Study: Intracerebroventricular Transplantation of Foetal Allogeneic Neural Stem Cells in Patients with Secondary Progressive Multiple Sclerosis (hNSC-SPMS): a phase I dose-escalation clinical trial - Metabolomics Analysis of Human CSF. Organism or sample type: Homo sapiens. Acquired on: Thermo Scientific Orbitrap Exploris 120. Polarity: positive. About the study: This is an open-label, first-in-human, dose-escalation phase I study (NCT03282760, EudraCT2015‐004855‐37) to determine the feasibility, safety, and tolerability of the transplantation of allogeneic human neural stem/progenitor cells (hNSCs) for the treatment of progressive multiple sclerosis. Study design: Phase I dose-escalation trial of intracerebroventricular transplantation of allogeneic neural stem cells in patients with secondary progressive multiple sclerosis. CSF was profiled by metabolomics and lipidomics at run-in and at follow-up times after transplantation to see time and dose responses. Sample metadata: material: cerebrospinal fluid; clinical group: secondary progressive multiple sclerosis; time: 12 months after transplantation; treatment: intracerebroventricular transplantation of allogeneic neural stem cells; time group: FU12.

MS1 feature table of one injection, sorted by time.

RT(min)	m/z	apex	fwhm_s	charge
2.87	315.0929	5.0e5	2	-
2.87	73.0465	5.0e5	2	-
2.87	543.1015	4.8e5	2	-
2.87	322.0778	4.5e5	2	-
2.87	299.0793	4.4e5	2	-
2.87	308.0257	3.6e5	3	-
2.87	568.1916	3.0e5	2	-
2.87	591.0691	2.2e5	1	-
2.87	151.0417	1.9e5	1	-
2.87	169.0522	1.8e5	2	-
2.88	248.0590	8.3e5	3	-
2.88	446.1198	7.0e5	2	-
2.88	617.0909	5.5e5	1	-
2.88	634.8763	4.1e5	8	-
2.88	702.8641	4.1e5	13	-
2.88	111.0204	2.4e5	3	-
2.88	415.0368	1.7e5	3	-
2.88	207.0328	1.6e5	2	-
2.88	249.0585	1.5e5	2	-
2.88	241.0742	2.0e5	2	-
2.88	264.0903	1.8e5	2	-
2.88	540.1250	6.7e5	1	1
2.88	118.0864	2.9e5	6	-
2.89	709.1488	5.8e5	1	-
2.89	80.0495	4.5e5	2	-
2.89	711.1277	3.5e5	1	-
2.89	472.9019	3.0e5	3	-
2.89	216.9227	3.0e5	10	-
2.89	770.8515	2.8e5	5	-
2.89	711.1470	2.6e5	1	-
2.89	411.0939	2.6e5	9	-
2.89	102.1279	2.5e5	1	-
2.89	709.1677	1.9e5	1	1
2.89	451.3396	5.7e5	1	-
2.89	140.0683	3.6e5	3	-
2.89	854.2479	3.5e5	1	-
2.89	727.1225	2.8e5	1	-
2.89	540.8897	2.7e5	25	-
2.89	917.1525	2.6e5	1	-
2.89	918.1531	2.5e5	1	-
2.89	815.2149	2.4e5	1	-
2.89	849.1098	1.7e5	1	-
2.89	224.0635	1.7e5	1	-
2.89	352.3211	1.4e5	2	-
2.89	729.1213	1.2e5	1	-
2.89	834.5983	1.1e5	1	-
2.89	876.5705	9.7e4	1	-
2.89	389.1122	8.0e4	1	-
2.89	704.2114	7.7e4	1	-
2.89	812.6172	7.4e4	8	-
2.89	692.8351	5.6e4	3	-
2.90	403.2327	7.5e5	2	1
2.90	329.1596	1.3e5	1	-
2.90	80.9479	5.5e4	1	-
2.90	352.8976	1.2e5	9	-
2.90	556.8604	8.5e4	8	-
2.90	67.0416	4.3e4	2	-
2.91	358.2438	1.5e5	2	1
2.91	683.5437	3.1e5	2	1
2.91	421.2538	3.0e5	2	1
2.91	239.2369	1.4e5	2	1
2.91	234.1319	1.3e5	3	2
2.91	770.4375	6.7e4	2	1
2.92	567.8920	5.4e4	8	-
2.93	785.1468	5.2e5	1	1
2.93	727.1228	2.7e5	1	1
2.93	103.9554	1.8e5	2	-
2.93	919.1518	1.5e5	2	1
2.93	447.0995	1.4e5	2	1
2.93	123.9644	1.2e5	1	-
2.93	651.1249	6.8e4	2	1
2.93	860.2053	6.0e4	3	-
2.93	437.1935	4.4e4	4	-
2.93	355.0700	3.9e5	2	-
2.93	669.1563	3.2e5	2	1
2.93	355.2820	2.9e5	2	1
2.93	635.1298	2.9e5	2	1
2.93	781.1888	1.8e5	2	1
2.93	731.1311	1.7e5	1	1
2.93	248.0589	1.3e5	2	-
2.93	564.1253	1.3e5	4	-
2.93	299.0617	1.2e5	4	-
2.93	356.0689	8.0e4	2	-
2.93	780.1913	7.7e4	1	-
2.93	357.0668	7.1e4	5	-
2.93	373.0810	5.9e4	2	-
2.93	776.2327	5.5e4	4	-
2.94	732.2247	1.9e5	1	1
2.94	105.9537	1.8e5	12	-
2.94	725.1229	1.2e5	2	-
2.94	628.1202	5.2e4	2	-
2.94	730.2096	4.8e4	1	-
2.94	124.0870	4.7e5	1	-
2.94	99.0555	3.6e5	3	-
2.94	123.0792	1.7e5	3	-
2.94	912.1975	1.7e5	3	1
2.94	140.0819	1.4e5	3	-
2.94	111.0919	1.1e5	2	-
2.94	581.1142	5.7e4	5	1
2.94	373.1046	5.1e4	3	-
2.94	95.0605	5.0e4	3	-
2.94	136.0870	4.7e4	2	-
2.94	122.0714	4.6e4	3	-
2.94	798.2044	4.5e4	3	-
2.94	96.0684	4.4e4	2	-
2.95	582.2076	2.4e5	4	1
2.95	575.1057	1.7e5	5	1
2.95	799.1623	4.8e5	3	1
2.95	540.8897	2.8e5	7	-
2.95	627.1196	1.1e5	5	-
2.95	363.9298	9.3e4	8	-
2.95	790.2483	6.1e4	4	-
2.95	147.9774	5.8e4	19	-
2.95	636.1486	4.3e4	6	-
2.95	489.1063	4.3e4	4	-
2.96	708.1700	3.3e5	7	-
2.96	354.3367	3.2e5	3	1
2.96	83.0605	2.8e5	4	-
2.96	87.0918	2.1e5	1	-
2.96	794.2070	1.9e5	3	-
2.96	125.0711	5.1e4	6	-
2.96	745.1545	4.6e4	3	-
2.96	871.1813	4.5e4	2	1
2.96	633.4556	4.5e4	2	-
2.96	82.0526	4.4e4	4	-
2.96	403.2327	6.6e5	19	-
2.96	845.1132	1.6e5	2	1
2.96	796.2051	1.4e5	3	1
2.96	848.1115	5.8e4	2	1
2.96	667.1768	5.5e4	5	-
2.96	668.1782	4.3e4	5	1
2.97	480.1573	2.2e5	11	1
2.97	795.2063	1.6e5	3	-
2.97	840.1577	1.6e5	2	1
2.97	170.0964	9.2e4	22	-
2.97	375.3063	6.7e4	1	-
2.97	577.1029	6.5e4	3	-
2.97	229.1410	5.3e4	21	-
2.97	412.0934	5.3e4	9	-
2.97	630.1934	4.4e4	6	1
2.97	121.9663	6.4e5	19	-
2.97	619.0986	6.0e5	2	1
2.97	103.9555	3.6e5	3	-
2.97	614.1430	3.5e5	1	1
2.97	338.3418	1.5e5	3	1
2.97	687.1669	1.4e5	2	1
2.97	635.1485	1.2e5	7	-
2.97	488.8727	1.2e5	8	-
2.97	589.4289	1.0e5	2	1
2.97	218.9197	9.7e4	9	-
2.97	597.1168	9.0e4	1	1
2.97	378.3343	8.7e4	2	-
2.97	584.4738	6.3e4	2	-
2.97	75.0998	4.7e4	9	-
2.97	123.9645	4.0e5	19	-
2.97	247.1666	3.3e5	22	1
2.97	118.0864	1.7e5	23	-
2.97	270.9777	1.3e5	7	-
2.97	721.1853	4.8e4	2	-
2.98	702.2142	3.0e5	7	1
2.98	145.9792	1.3e5	19	-
2.98	482.1537	6.1e4	7	-
2.98	427.2206	5.3e4	21	-
2.98	429.0887	4.9e5	1	1
2.98	608.8772	2.5e5	7	-
2.98	545.4028	2.0e5	4	1
2.98	89.5068	1.4e5	19	-
2.98	130.1591	1.3e5	23	-
2.98	540.4475	1.3e5	4	1
2.98	158.0964	1.1e5	19	-
2.98	357.0492	6.8e4	2	-
2.98	671.1542	6.6e4	2	-
2.98	88.0758	6.1e4	13	-
2.98	165.1134	5.1e4	2	-
2.98	791.2491	4.4e4	4	-
2.99	113.0711	4.8e5	1	-
2.99	124.0870	3.8e5	1	-
2.99	83.0605	3.4e5	2	-
2.99	447.0995	2.8e5	2	1
2.99	87.0918	2.2e5	1	-
2.99	685.1876	1.3e5	4	1
2.99	101.0711	9.7e4	1	-
2.99	744.8527	7.8e4	7	-
2.99	725.1229	2.3e5	2	1
2.99	731.1310	1.4e5	2	-
2.99	732.1316	1.2e5	1	1
2.99	732.2247	1.0e5	3	1
2.99	799.1180	4.3e4	2	-
3.00	297.2901	1.2e5	1	-
3.00	676.8647	6.3e4	7	-
3.00	127.0867	4.4e4	5	-
3.00	501.3765	4.0e5	4	1
3.00	797.1829	2.1e5	3	1
3.00	775.1568	2.0e5	4	1
3.00	496.4211	1.4e5	2	1
3.00	69.0446	1.2e5	5	-
3.00	792.2277	9.6e4	2	1
3.00	100.0759	6.3e4	22	-
3.00	150.1277	5.6e4	22	-
3.01	80.0495	6.0e5	21	-
3.01	472.9021	2.3e5	7	-
3.01	488.1093	1.3e5	8	-
3.01	687.1856	6.0e4	3	-
3.01	457.3502	8.2e5	4	1
3.01	294.9390	6.0e5	9	-
3.01	619.0985	3.4e5	2	1
3.01	452.3947	1.4e5	2	1
3.01	100.1123	6.4e4	21	-
3.02	723.3606	7.1e4	4	1
3.02	474.9401	5.3e4	6	-
3.02	408.3685	2.1e5	2	1
3.02	857.1841	5.8e4	5	1
3.03	265.2526	2.9e5	2	1
3.03	845.1133	2.8e5	3	1
3.03	455.3345	1.7e5	1	1
3.03	840.1579	1.7e5	4	1
3.03	247.2421	8.8e4	2	-
3.03	563.5515	6.6e4	1	-
3.03	383.2041	6.6e4	22	-
3.03	696.0973	5.4e4	3	-
3.03	369.2976	6.0e5	2	1
3.03	87.0917	1.7e5	1	-
3.03	83.0605	1.3e5	2	-
3.03	364.3421	9.4e4	1	-
3.03	690.1413	6.1e4	2	1
3.03	101.1075	5.4e4	1	-
3.03	863.0727	5.0e4	2	-
3.04	811.6689	4.4e4	5	-
3.05	114.0735	6.7e5	2	1
3.05	523.0976	6.3e5	1	1
3.05	725.0994	4.7e5	2	1
3.05	639.1013	1.8e5	2	1
3.05	579.1061	1.5e5	4	1
3.05	613.1478	1.3e5	1	-
3.05	787.6048	1.3e5	16	-
3.05	861.0739	1.3e5	2	1
3.05	618.1535	1.2e5	1	1
3.05	475.0036	1.1e5	2	1
3.05	546.1139	1.0e5	1	-
3.05	375.0635	9.5e4	1	2
3.05	563.0745	8.8e4	2	1
3.05	507.0662	7.3e4	1	-
3.05	567.0613	6.3e4	2	1
3.05	793.0863	6.1e4	2	-
3.05	651.1045	5.0e4	2	1
3.05	730.1235	4.5e4	1	1
3.05	711.1281	3.7e5	1	1
3.05	745.1544	2.9e5	3	-
3.05	706.1725	1.5e5	1	-
3.05	764.1597	1.5e5	2	1
3.05	573.1473	9.6e4	2	1
3.05	769.1153	9.3e4	3	1
3.05	929.0613	5.2e4	2	1
3.05	761.5889	5.2e4	4	-
3.06	842.1565	9.6e4	4	1
3.06	589.4291	6.9e4	1	1
3.06	653.1243	5.1e4	3	-
3.06	568.1917	4.3e4	2	1
3.06	799.1624	7.8e5	3	1
3.06	794.2071	3.9e5	2	1
3.06	727.1433	1.1e5	3	-
3.06	762.1810	9.1e4	3	1
3.06	728.1439	8.2e4	2	1
3.06	743.1751	7.8e4	3	1
3.06	671.2209	5.1e4	2	-
3.06	671.1297	4.7e4	2	1
3.06	746.1547	1.9e5	3	1
3.06	778.2119	1.4e5	2	1
3.06	171.1492	6.7e4	21	-
3.06	665.1195	5.7e4	1	-
3.06	672.2217	5.6e4	1	1
3.07	783.1675	4.6e5	3	1
3.07	111.0204	1.4e5	12	-
3.07	835.1236	9.6e4	2	1
3.07	545.4028	8.3e4	1	1
3.07	98.5122	2.2e5	21	-
3.07	228.9557	7.0e4	12	-
3.07	858.2076	6.3e4	11	-
3.07	905.0800	5.6e4	2	1
3.07	422.8821	4.8e4	12	-
3.08	690.1416	4.8e4	2	1
3.09	614.1430	2.6e5	2	1
3.09	695.0966	2.0e5	2	1
3.09	501.3766	1.4e5	2	1
3.09	906.8266	6.6e4	5	-
3.10	387.1326	2.6e5	2	1
3.10	325.2714	6.4e4	5	-
3.10	703.4552	4.9e4	4	-
3.10	457.3503	1.8e5	2	-
3.10	369.1221	9.8e4	1	-
3.10	363.9298	8.3e4	11	1
3.10	284.2946	5.5e4	1	-
3.11	515.1024	2.0e5	2	1
3.11	308.2948	1.8e5	1	1
3.11	329.1596	9.4e4	1	-
3.11	165.1135	5.0e4	2	-
3.11	760.8227	4.6e4	11	-
3.11	124.0871	3.1e5	2	-
3.11	99.0555	2.7e5	2	-
3.11	503.1222	2.1e5	2	1
3.11	83.0605	1.9e5	2	-
3.11	404.2361	1.5e5	12	-
3.11	597.1171	9.0e4	3	1
3.11	498.1662	8.6e4	2	-
3.11	101.0712	7.2e4	3	-
3.11	567.1158	6.4e4	2	1
3.11	522.2043	5.6e4	2	1
3.11	449.1136	5.1e4	1	-
3.11	191.1430	5.0e4	1	-
3.11	427.4258	4.5e4	1	-
3.11	845.1135	6.1e5	2	1
3.11	226.1802	5.2e5	2	1
3.11	228.1958	4.6e5	2	1
3.11	840.1580	3.4e5	2	1
3.11	413.3238	2.8e5	2	1
3.11	395.3633	2.8e5	1	1
3.11	103.9555	2.5e5	1	-
3.11	212.2009	2.3e5	2	1
3.11	399.3946	1.6e5	2	1
3.11	174.1277	1.4e5	22	-
3.11	444.3062	1.3e5	2	1
3.11	729.6484	1.3e5	1	1
3.11	244.1908	1.1e5	2	-
3.11	237.0802	1.1e5	2	-
3.11	661.4503	1.0e5	2	-
3.11	209.1536	9.6e4	2	-
3.11	392.2927	9.2e4	2	-
3.11	580.2815	7.0e4	2	-
3.11	208.1696	6.8e4	2	-
3.11	250.1777	6.7e4	2	-
3.11	198.1852	6.1e4	2	-
3.11	82.0482	4.9e4	3	-
3.11	173.1325	4.4e4	1	-
3.12	447.0997	4.9e5	1	1
3.12	429.0888	3.2e5	2	1
3.12	869.1904	5.3e4	1	-
3.12	469.0814	1.3e5	2	-
3.12	218.9197	8.3e4	12	-
3.12	537.0690	8.1e4	1	-
3.13	612.4685	9.4e4	2	-
3.13	404.3499	6.2e4	1	-
3.13	369.2976	2.3e5	2	1
3.13	617.4240	1.7e5	2	1
3.14	707.1695	5.4e5	10	-
3.14	552.1972	2.3e5	2	1
3.14	709.1679	2.2e5	11	1
3.14	557.1526	1.0e5	2	1
3.14	859.1650	2.2e5	2	1
3.14	854.2093	6.7e4	2	-
3.14	489.3218	5.1e4	1	2
3.14	704.1929	4.7e4	2	-
3.15	573.3976	5.1e5	2	1
3.15	709.1486	3.3e5	3	1
3.15	675.4236	2.4e5	2	1
3.15	799.1625	2.0e5	2	1
3.15	568.4423	1.2e5	2	1
3.15	794.2070	7.0e4	2	-
3.15	871.3983	6.7e4	8	1
3.15	723.1644	6.0e4	1	1
3.15	587.4130	4.6e4	1	-
3.15	776.2328	1.3e5	3	1
3.15	670.4683	1.1e5	2	1
3.15	796.2055	5.5e4	2	1
3.16	524.4159	1.4e5	2	1
3.16	627.1193	8.8e4	5	-
3.16	543.3872	6.3e4	2	-
3.16	767.1362	4.5e4	3	1
3.16	521.2036	8.0e5	2	1
3.16	402.3343	8.1e4	2	1
3.16	763.0842	7.7e4	2	1
3.16	467.3085	5.8e4	2	2
3.17	781.1883	3.0e5	4	1
3.17	480.3898	9.7e4	1	1
3.17	464.8308	6.4e4	1	2
3.17	614.1431	3.6e5	1	-
3.17	228.1958	3.2e5	2	1
3.17	226.1802	2.1e5	2	-
3.17	244.1907	1.9e5	2	1
3.17	597.1167	1.2e5	2	1
3.17	915.1968	6.5e4	3	-
3.17	250.1777	6.2e4	2	-
3.17	110.5219	5.0e4	7	-
3.18	408.3085	4.6e5	2	1
3.18	103.9555	3.0e5	7	-
3.18	499.3608	1.2e5	1	1
3.18	436.3634	1.1e5	2	1
3.18	124.0871	5.9e5	1	-
3.18	113.0711	5.7e5	2	-
3.18	99.0555	5.3e5	2	-
3.18	83.0605	4.5e5	1	-
3.18	87.0918	1.6e5	2	-
3.18	101.0711	1.1e5	2	-
3.18	445.2954	6.7e4	2	2
3.18	179.0927	4.3e4	5	-
3.19	397.2925	3.8e5	1	1
3.19	571.1680	2.8e5	2	1
3.19	455.3345	2.3e5	2	1
3.19	912.1975	1.5e5	3	-
3.19	838.8387	1.4e5	5	-
3.19	913.1983	1.4e5	4	1
